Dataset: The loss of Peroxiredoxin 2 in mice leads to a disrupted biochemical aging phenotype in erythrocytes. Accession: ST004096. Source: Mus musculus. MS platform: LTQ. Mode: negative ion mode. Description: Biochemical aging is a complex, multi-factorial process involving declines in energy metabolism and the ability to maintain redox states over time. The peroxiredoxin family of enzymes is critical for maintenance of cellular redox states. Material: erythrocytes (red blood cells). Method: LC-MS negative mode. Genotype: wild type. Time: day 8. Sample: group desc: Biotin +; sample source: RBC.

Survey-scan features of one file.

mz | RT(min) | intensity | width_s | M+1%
124.1 | 0.71 | 2.9e4 | 4 | -
224.1 | 0.71 | 2.9e4 | 3 | -
184.2 | 0.71 | 2.7e4 | 3 | -
478.8 | 0.71 | 2.5e4 | 3 | -
371.9 | 0.71 | 2.4e4 | 3 | -
710.8 | 0.71 | 2.4e4 | 3 | -
689.4 | 0.71 | 2.4e4 | 4 | -
705.6 | 0.71 | 2.3e4 | 2 | -
494.7 | 0.71 | 2.3e4 | 4 | -
183.2 | 0.71 | 2.3e4 | 3 | -
610.6 | 0.71 | 2.2e4 | 5 | -
723.5 | 0.71 | 2.2e4 | 3 | -
621.0 | 0.71 | 2.1e4 | 3 | -
375.9 | 0.71 | 2.1e4 | 4 | -
663.0 | 0.71 | 2.1e4 | 3 | -
284.9 | 0.71 | 2.1e4 | 4 | -
636.2 | 0.71 | 2.1e4 | 5 | -
524.1 | 0.71 | 2.0e4 | 6 | -
694.8 | 0.71 | 2.0e4 | 4 | 50
716.6 | 0.71 | 1.9e4 | 2 | -
696.9 | 0.71 | 1.9e4 | 3 | -
738.3 | 0.71 | 1.9e4 | 4 | -
806.3 | 0.71 | 1.8e4 | 3 | -
313.7 | 0.71 | 1.8e4 | 4 | -
569.4 | 0.71 | 1.8e4 | 5 | -
733.1 | 0.71 | 1.8e4 | 3 | -
574.7 | 0.71 | 1.8e4 | 4 | -
519.6 | 0.71 | 1.8e4 | 6 | -
576.5 | 0.71 | 1.7e4 | 2 | -
914.3 | 0.71 | 1.7e4 | 2 | -
756.5 | 0.71 | 1.7e4 | 4 | 40
572.7 | 0.71 | 1.6e4 | 3 | -
844.6 | 0.71 | 1.6e4 | 3 | -
841.1 | 0.71 | 1.6e4 | 4 | -
477.7 | 0.71 | 1.6e4 | 4 | -
270.0 | 0.72 | 2.3e5 | 3 | 9
285.9 | 0.72 | 8.3e4 | 4 | 14
252.0 | 0.72 | 3.9e4 | 3 | -
268.0 | 0.72 | 3.5e4 | 3 | -
229.9 | 0.72 | 3.4e4 | 3 | -
